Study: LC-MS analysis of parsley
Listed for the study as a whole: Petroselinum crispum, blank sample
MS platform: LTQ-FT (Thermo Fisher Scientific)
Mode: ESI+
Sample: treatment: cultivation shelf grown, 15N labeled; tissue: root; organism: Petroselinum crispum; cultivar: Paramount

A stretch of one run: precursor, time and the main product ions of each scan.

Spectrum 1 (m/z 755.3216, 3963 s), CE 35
279.183;2 383.234;3
477.346;3 478.387;6
590.492;3 607.662;32
608.429;100 609.410;19
625.448;4 626.375;16
627.349;3 738.426;5

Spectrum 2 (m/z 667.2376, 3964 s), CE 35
299.003;9 365.401;23
431.762;11 471.541;10
505.128;100 537.404;14
539.774;10 571.360;13
605.431;12 607.983;13
611.833;10 620.818;22
621.680;16 622.465;18
623.440;19 648.107;21
649.009;54 649.718;21

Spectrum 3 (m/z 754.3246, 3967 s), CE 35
382.198;3 476.396;3
477.433;4 512.310;3
588.483;2 606.327;100
607.494;24 624.384;11
625.340;4 736.510;4

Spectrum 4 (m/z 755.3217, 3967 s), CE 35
279.181;3 383.173;3
384.231;2 477.291;3
478.333;5 590.446;2
607.626;27 608.447;100
609.391;28 625.825;6
626.436;11 627.325;4
738.422;5

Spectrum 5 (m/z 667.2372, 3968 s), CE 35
291.094;14 323.163;13
337.149;15 343.349;18
375.438;12 389.088;18
391.205;27 505.203;100
545.282;15 554.973;14
561.305;14 598.614;12
621.209;22 622.487;35
635.593;25 648.584;100
649.509;98 653.635;18

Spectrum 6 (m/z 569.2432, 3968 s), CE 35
179.066;24 275.212;7
291.187;19 308.001;10
309.078;100 317.255;14
327.057;90 403.286;21
405.348;17 421.236;38
438.310;7 439.256;18
475.379;8 493.216;9
525.451;8 550.481;17
551.342;96 559.581;8

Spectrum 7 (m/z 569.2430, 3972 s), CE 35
179.070;23 273.288;4
275.321;7 291.252;16
308.078;11 309.113;100
317.104;5 327.000;75
403.387;12 405.480;6
421.322;19 439.264;11
475.333;9 493.369;5
523.281;4 525.400;11
550.486;12 551.344;61

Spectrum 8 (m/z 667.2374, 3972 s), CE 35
195.003;42 323.147;50
380.437;32 481.447;51
492.171;37 505.324;95
531.618;50 537.199;100
560.961;40 605.406;48
606.640;49 621.061;60
630.025;38 631.198;32
634.216;50 640.802;36
648.748;86 649.659;56

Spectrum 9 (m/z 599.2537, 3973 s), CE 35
231.081;2 257.079;2
269.108;5 315.218;2
437.294;49 451.343;2
469.329;13 490.703;3
491.369;16 523.323;12
549.462;4 566.797;48
567.440;100 580.563;3
581.381;12

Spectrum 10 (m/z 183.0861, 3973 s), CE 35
69.023;3 98.999;3
111.028;4 128.949;11
142.007;4 146.966;63
164.985;100

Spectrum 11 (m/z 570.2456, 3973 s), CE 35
179.051;24 273.243;7
277.186;6 291.254;17
309.056;100 310.148;15
317.255;7 326.996;83
328.168;7 403.267;13
405.319;10 421.268;26
422.354;10 439.332;10
475.360;12 525.402;19
551.301;78 552.354;22

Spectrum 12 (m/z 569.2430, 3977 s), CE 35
179.058;25 275.317;6
291.172;17 308.219;13
309.188;100 317.226;5
326.228;12 327.110;78
403.282;13 405.372;8
421.317;19 438.342;6
439.322;15 475.403;6
494.428;6 525.298;33
550.550;13 551.381;71

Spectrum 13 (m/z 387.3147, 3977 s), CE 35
177.144;6 189.126;15
201.099;3 327.324;100

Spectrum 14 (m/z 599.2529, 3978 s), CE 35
269.138;3 419.386;3
436.247;4 437.343;55
451.234;3 468.481;3
469.274;12 491.204;21
523.255;10 549.409;2
566.501;18 567.242;100
580.596;3 581.464;7

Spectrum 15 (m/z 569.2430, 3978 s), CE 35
178.969;18 277.098;6
291.178;14 309.091;100
310.206;11 317.333;6
327.110;78 328.165;7
403.304;12 405.337;10
421.230;22 439.265;16
440.287;6 475.330;10
525.433;49 526.497;10
551.294;69 552.319;25

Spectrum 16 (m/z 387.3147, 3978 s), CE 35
177.090;7 189.120;15
190.182;3 201.181;2
285.282;3 327.335;100
328.312;41

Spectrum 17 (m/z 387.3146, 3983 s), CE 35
177.016;5 189.059;15
201.144;3 285.270;2
327.276;100

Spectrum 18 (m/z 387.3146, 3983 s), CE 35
177.102;6 189.085;15
190.208;3 201.177;3
285.319;3 327.375;100
328.303;33

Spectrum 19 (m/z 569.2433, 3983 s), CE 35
179.004;17 275.189;6
277.084;6 291.191;14
309.078;100 310.118;8
317.248;8 327.057;86
328.161;6 403.310;13
405.383;7 421.304;23
439.211;16 475.400;6
525.375;45 526.380;14
551.345;72 552.391;17

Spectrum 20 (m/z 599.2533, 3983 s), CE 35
269.093;3 387.181;3
419.319;2 436.162;4
437.267;50 451.255;2
468.446;2 469.314;14
491.327;16 523.408;11
549.373;2 567.178;100
580.619;4 581.351;7

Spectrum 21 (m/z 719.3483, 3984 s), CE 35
409.433;8 485.326;2
570.573;10 571.526;100
588.772;2 589.434;6
643.461;7 700.726;2
701.482;3

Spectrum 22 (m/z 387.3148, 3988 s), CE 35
177.038;5 189.083;13
201.135;3 285.263;3
327.309;100

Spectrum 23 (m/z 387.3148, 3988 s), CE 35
177.039;8 189.068;18
190.066;5 201.143;3
285.336;3 327.320;100
328.292;62

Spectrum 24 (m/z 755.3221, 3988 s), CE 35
383.205;3 477.395;6
589.421;2 607.288;100
608.316;2 625.360;11
737.585;3

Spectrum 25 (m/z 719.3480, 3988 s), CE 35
409.482;7 485.461;2
570.518;9 571.479;100
589.414;9 643.566;5
701.420;3

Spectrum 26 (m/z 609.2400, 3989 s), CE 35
505.203;16 514.942;2
532.457;19 533.291;100
590.480;4 591.398;7

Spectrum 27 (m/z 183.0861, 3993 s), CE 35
69.013;4 99.042;3
111.055;3 129.036;11
141.849;5 146.991;64
164.956;100

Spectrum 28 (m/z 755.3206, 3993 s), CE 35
279.206;2 383.279;3
477.312;8 607.288;100
624.579;2 625.350;10
737.468;3

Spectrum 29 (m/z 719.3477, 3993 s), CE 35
409.321;4 467.448;3
485.373;2 570.518;6
571.484;100 589.309;9
643.339;6 701.439;4

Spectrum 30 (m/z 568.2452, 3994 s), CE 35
176.973;68 249.207;58
289.298;43 290.197;22
301.256;27 308.283;84
319.344;100 326.048;69
391.461;29 419.275;24
420.291;36 427.422;18
437.307;31 438.289;36
524.435;78 549.410;53
550.335;86 559.119;22

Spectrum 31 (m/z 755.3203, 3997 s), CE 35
279.210;2 383.274;4
477.361;7 513.289;2
589.406;3 606.598;17
607.396;100 625.452;15
736.633;3 737.514;6

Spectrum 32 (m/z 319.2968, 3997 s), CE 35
265.408;4 271.386;2
283.307;41 301.323;100

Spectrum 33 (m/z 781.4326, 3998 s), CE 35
391.363;44 492.536;45
507.565;42 534.451;76
540.422;31 594.982;61
649.372;100 651.351;34
677.544;26 707.713;26
719.232;31 721.586;42
735.544;26 740.630;57
752.684;37 759.364;43
763.271;72 764.471;45

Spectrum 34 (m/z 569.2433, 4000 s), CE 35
177.082;9 178.975;19
249.009;7 291.172;10
308.183;16 309.185;88
317.270;8 319.340;9
326.972;71 403.329;10
405.274;7 421.341;17
439.250;8 493.346;8
524.600;19 525.404;100
550.451;8 551.354;43

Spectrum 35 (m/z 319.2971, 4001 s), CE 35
283.297;43 301.265;100

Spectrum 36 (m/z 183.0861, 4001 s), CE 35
68.979;4 98.934;3
111.055;4 128.978;11
141.825;6 146.999;64
164.995;100

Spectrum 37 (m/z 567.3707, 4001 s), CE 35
177.090;74 247.167;10
249.212;51 289.295;16
301.324;24 305.246;7
319.343;100 320.343;6
391.434;22 405.272;14
414.425;6 427.351;17
428.299;7 437.215;10
491.259;12 521.314;7
548.748;6 549.473;10

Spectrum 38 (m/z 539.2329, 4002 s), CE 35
391.203;100 409.170;9
463.195;8 521.412;3

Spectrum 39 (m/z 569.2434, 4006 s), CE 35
177.017;10 179.052;23
275.284;8 291.158;14
308.105;8 309.128;100
319.398;13 320.375;10
326.161;10 327.114;62
403.293;14 405.377;13
421.397;20 493.470;8
524.968;43 525.576;86
550.823;28 551.439;50

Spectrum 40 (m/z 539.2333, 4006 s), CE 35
391.214;100 409.137;8
463.305;9

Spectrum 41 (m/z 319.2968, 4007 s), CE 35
265.242;4 283.356;46
301.289;100

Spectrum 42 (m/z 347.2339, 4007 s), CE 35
99.001;5 116.945;100
195.101;2 252.941;3
311.244;2 329.248;5
338.211;4

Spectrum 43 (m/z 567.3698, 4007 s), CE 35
177.066;100 247.314;12
249.207;56 275.296;8
289.341;21 301.315;41
315.275;8 318.870;49
405.396;25 414.386;9
419.322;11 427.414;19
437.252;16 483.409;9
491.303;41 521.294;29
523.323;16 549.488;24

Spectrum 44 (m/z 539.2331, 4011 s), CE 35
180.879;2 391.212;100
409.101;9 463.265;7
521.362;2

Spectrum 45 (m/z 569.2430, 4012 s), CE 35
179.109;27 181.000;10
275.227;9 291.185;20
307.994;13 309.163;100
317.355;8 326.016;8
327.127;87 403.223;26
405.284;19 421.384;25
475.241;8 493.353;11
525.252;99 533.355;8
550.443;19 551.335;92

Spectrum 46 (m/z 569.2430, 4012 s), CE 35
178.930;22 273.172;9
291.129;17 309.100;78
310.151;12 327.136;76
403.328;20 405.389;14
421.360;31 439.133;10
475.253;12 493.296;10
507.409;9 525.380;100
526.366;26 551.300;92
552.326;41 560.592;14

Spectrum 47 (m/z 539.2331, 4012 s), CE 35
181.002;2 391.260;100
392.259;74 409.104;12
410.279;7 463.213;8
464.330;7 521.350;3
522.345;3

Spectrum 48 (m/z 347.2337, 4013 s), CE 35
99.061;4 116.956;100
195.192;5 253.143;4
287.228;2 311.147;6
329.316;9 338.136;5

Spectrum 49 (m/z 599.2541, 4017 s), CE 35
437.165;5 567.132;100
581.412;5

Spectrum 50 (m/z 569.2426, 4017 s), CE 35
179.092;11 180.944;10
273.158;12 275.252;11
309.038;61 310.160;13
317.170;10 327.021;65
403.294;20 421.312;36
422.353;14 439.299;13
475.404;13 525.387;28
526.381;10 551.328;100
552.415;39 560.607;12

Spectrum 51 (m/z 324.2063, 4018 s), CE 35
212.171;3 268.158;100

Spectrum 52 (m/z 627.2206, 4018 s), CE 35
443.263;12 460.990;29
478.263;12 479.397;100
491.777;8 497.427;27
514.357;9 543.629;8
551.356;12 552.503;8
566.904;7 572.263;7
582.322;7 591.598;18
595.591;11 596.454;9
608.373;19 609.372;99

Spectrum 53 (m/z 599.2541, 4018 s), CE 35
437.313;3 523.377;2
567.251;100 568.287;31
581.294;4

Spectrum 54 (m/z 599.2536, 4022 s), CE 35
437.251;4 566.446;15
567.258;100 581.419;4

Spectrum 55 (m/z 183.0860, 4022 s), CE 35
68.947;4 99.000;3
110.974;3 129.072;11
141.924;5 147.012;62
164.983;100

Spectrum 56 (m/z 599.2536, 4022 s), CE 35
437.327;3 451.300;2
567.258;100 568.283;23
581.407;3

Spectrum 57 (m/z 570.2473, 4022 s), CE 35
178.985;11 277.193;10
309.117;57 310.145;12
317.277;11 326.979;53
403.270;16 404.386;10
405.370;15 421.239;28
439.108;20 475.343;12
495.528;11 525.316;15
533.345;11 551.339;100
552.405;48 560.537;18

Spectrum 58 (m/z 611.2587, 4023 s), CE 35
429.312;14 463.290;10
523.230;9 534.278;19
537.183;10 547.194;12
549.462;10 561.401;11
565.276;13 566.319;12
567.427;10 579.391;13
581.080;14 592.584;38
593.331;100 594.287;12
601.629;26 602.678;13

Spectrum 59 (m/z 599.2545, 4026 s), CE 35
437.247;4 567.133;100
581.371;4

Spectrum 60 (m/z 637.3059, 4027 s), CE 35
209.103;16 249.070;3
263.175;4 277.121;7
291.245;3 303.099;4
315.236;4 326.331;3
359.228;93 385.279;13
402.468;3 403.245;20
413.210;5 489.196;17
506.505;17 507.336;100
561.445;13 619.448;8

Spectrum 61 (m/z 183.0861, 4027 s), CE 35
69.012;4 98.946;3
111.038;3 129.016;11
141.902;5 146.995;62
165.008;100

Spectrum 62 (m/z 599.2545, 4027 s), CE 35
437.274;3 451.269;3
567.239;100 568.318;26
581.410;3

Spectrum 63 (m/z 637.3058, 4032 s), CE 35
209.124;17 263.235;4
277.180;6 291.264;4
303.244;6 315.220;5
359.257;100 385.362;12
402.482;4 403.356;22
413.278;5 439.322;3
488.296;4 489.286;16
506.760;33 507.385;89
561.448;12 619.408;7

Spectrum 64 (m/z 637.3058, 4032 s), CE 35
208.968;13 235.192;2
277.229;6 303.173;4
315.084;4 327.289;2
359.256;67 360.293;13
385.252;6 403.234;18
404.283;4 413.374;3
489.295;12 490.360;3
507.245;100 508.357;20
561.364;8 619.440;3

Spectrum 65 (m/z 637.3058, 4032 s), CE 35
209.078;7 210.119;6
277.151;5 316.222;4
359.246;32 360.252;60
361.328;18 386.379;7
403.264;8 404.273;16
405.390;6 489.343;4
490.362;12 507.473;32
508.319;100 509.393;26
562.432;9 620.411;5

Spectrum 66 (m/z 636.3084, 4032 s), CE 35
209.052;19 276.149;7
297.127;20 357.190;18
359.146;100 383.325;27
384.381;12 385.359;15
402.409;11 403.334;14
487.257;21 488.354;17
489.446;10 505.241;19
506.276;80 507.415;29
560.412;8 618.445;7

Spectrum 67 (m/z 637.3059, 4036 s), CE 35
209.091;13 235.203;4
263.170;3 277.194;5
291.311;3 303.179;5
315.149;6 327.319;3
359.219;94 385.375;11
403.256;23 413.254;4
439.300;4 489.352;15
506.492;17 507.339;100
561.488;12 619.468;4

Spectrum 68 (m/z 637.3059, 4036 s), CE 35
209.005;11 235.003;3
277.117;7 303.201;4
315.128;5 359.273;74
360.249;14 385.253;8
403.205;18 404.297;3
413.326;4 439.353;3
489.365;12 490.293;3
507.248;100 508.304;21
561.304;9 619.425;4

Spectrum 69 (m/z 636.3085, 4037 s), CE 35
209.024;17 297.075;19
301.130;7 357.401;16
359.225;100 383.332;25
384.346;10 385.314;17
401.482;9 402.336;12
403.231;18 487.252;24
488.302;17 489.370;8
505.217;17 506.302;77
507.373;33 560.392;10

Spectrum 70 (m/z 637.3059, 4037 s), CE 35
209.135;9 210.082;5
277.108;5 304.184;3
359.273;33 360.224;59
361.306;15 384.950;4
386.281;8 403.446;8
404.244;17 405.368;4
490.358;9 507.326;24
508.301;100 509.324;24
562.399;13 620.467;5

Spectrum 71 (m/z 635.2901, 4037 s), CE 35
205.144;12 297.116;59
301.120;18 309.202;10
335.147;9 351.156;9
357.277;62 359.303;12
383.274;100 385.411;21
400.685;8 401.342;22
419.247;12 486.362;11
487.394;62 505.277;41
559.494;23 617.516;9

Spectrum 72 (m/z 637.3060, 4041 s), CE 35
209.060;11 235.074;3
263.197;2 277.184;6
303.185;4 315.096;5
359.237;66 360.261;15
385.307;8 386.394;3
403.226;20 404.321;5
489.387;13 490.411;4
507.316;100 508.360;20
561.376;11 619.544;3

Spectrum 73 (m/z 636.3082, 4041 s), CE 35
209.031;15 297.048;24
301.153;9 357.262;23
358.386;8 359.357;95
383.357;37 385.300;19
401.287;14 402.333;12
403.320;15 487.238;44
488.324;10 505.216;18
506.276;100 507.433;31
559.450;9 560.387;12

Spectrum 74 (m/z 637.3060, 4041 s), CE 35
209.149;8 210.102;5
277.271;5 359.370;30
360.305;64 361.296;18
385.290;4 386.348;8
403.229;6 404.300;17
405.312;4 490.317;12
491.397;4 507.540;27
508.371;100 509.417;24
562.424;8 620.471;4
